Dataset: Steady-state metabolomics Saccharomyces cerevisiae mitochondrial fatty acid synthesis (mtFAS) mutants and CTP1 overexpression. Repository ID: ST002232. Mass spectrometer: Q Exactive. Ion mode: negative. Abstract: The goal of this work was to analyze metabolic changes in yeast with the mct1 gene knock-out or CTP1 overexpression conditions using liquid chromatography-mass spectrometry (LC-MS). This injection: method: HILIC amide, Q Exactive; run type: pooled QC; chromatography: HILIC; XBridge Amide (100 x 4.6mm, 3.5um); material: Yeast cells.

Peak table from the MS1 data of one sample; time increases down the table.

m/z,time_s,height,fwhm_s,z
528.286,132,2.5e6,4,1
558.331,132,2.2e6,4,1
540.331,132,1.5e6,3,-
128.036,132,1.3e6,10,-
433.236,132,1.1e6,2,-
543.258,132,1.1e6,3,-
574.234,132,9.8e5,5,-
590.277,132,3.6e6,4,-
519.320,132,2.0e6,4,1
943.580,132,9.8e5,4,1
341.144,132,1.4e6,4,-
179.845,133,1.2e6,2,-
181.842,133,1.1e6,2,-
297.120,133,2.1e6,3,-
297.117,133,1.9e6,9,-
424.247,133,1.9e6,5,-
509.300,133,1.3e6,4,-
572.236,133,1.2e6,5,-
540.316,133,1.0e6,5,-
377.061,133,1.4e6,3,-
379.058,133,1.3e6,2,-
113.025,133,1.2e6,6,-
124.041,133,1.1e6,2,-
166.062,134,2.5e6,6,-
139.052,134,2.2e6,6,-
151.052,134,2.0e6,13,-
219.089,134,1.7e6,8,-
192.078,134,1.6e6,6,-
154.062,134,1.5e6,7,-
231.089,134,1.2e6,6,-
113.036,134,1.1e6,8,-
204.078,134,1.0e6,6,-
207.089,134,1.1e6,9,-
258.099,134,1.1e6,5,-
101.025,134,3.3e6,11,-
526.315,134,1.8e6,2,-
85.030,134,1.4e6,11,-
82.030,135,4.5e6,2,-
124.015,135,1.8e6,2,-
81.046,136,3.3e6,4,-
297.148,136,1.3e6,6,-
94.030,136,1.8e6,6,-
82.041,137,3.8e6,2,-
273.089,137,2.5e6,8,-
111.057,137,1.3e6,3,-
176.083,137,2.8e6,12,-
190.062,137,2.5e6,9,-
344.143,137,2.1e6,5,-
297.111,137,1.0e6,14,-
71.014,137,1.2e6,11,-
137.072,137,1.1e6,24,-
97.041,137,5.7e6,6,-
82.041,137,3.9e6,1,-
164.083,137,2.9e6,13,-
91.034,137,2.3e6,6,-
147.057,137,2.0e6,16,-
180.078,137,1.7e6,11,-
141.067,137,1.1e6,11,-
165.067,137,9.6e5,5,-
121.028,138,2.0e6,2,-
144.044,138,1.8e6,4,-
152.083,138,1.0e6,19,-
141.021,138,2.3e6,4,-
357.155,138,6.8e6,2,1
333.111,138,3.5e6,3,-
241.073,138,1.5e6,17,-
134.047,139,9.8e5,8,-
82.030,139,5.3e6,2,-
188.083,139,1.5e6,9,-
149.055,139,1.2e6,2,-
149.072,139,1.1e6,9,-
82.041,140,4.1e6,2,-
117.021,140,3.1e6,2,-
118.005,140,2.0e6,1,-
124.015,140,1.5e6,2,-
103.018,140,1.0e6,5,-
121.028,141,2.6e6,1,-
82.041,142,5.4e6,1,-
297.148,142,1.8e6,7,-
82.030,143,6.2e6,2,-
119.062,143,4.3e6,19,-
81.046,143,4.0e6,14,-
93.046,143,1.4e6,8,-
127.052,143,1.1e6,7,-
108.057,143,4.8e6,16,-
132.061,143,3.0e6,8,-
172.071,143,2.6e6,14,-
91.034,143,1.9e6,4,-
174.087,143,1.0e6,15,-
134.895,144,2.8e6,3,-
82.030,144,5.2e6,7,-
110.036,144,4.6e6,6,-
187.099,144,2.1e6,14,-
131.062,144,2.0e6,8,-
129.046,144,1.8e6,8,-
285.110,144,1.1e6,6,-
283.131,144,1.0e6,13,-
119.049,144,2.2e6,17,-
142.016,144,1.3e6,3,-
211.082,144,1.1e6,16,-
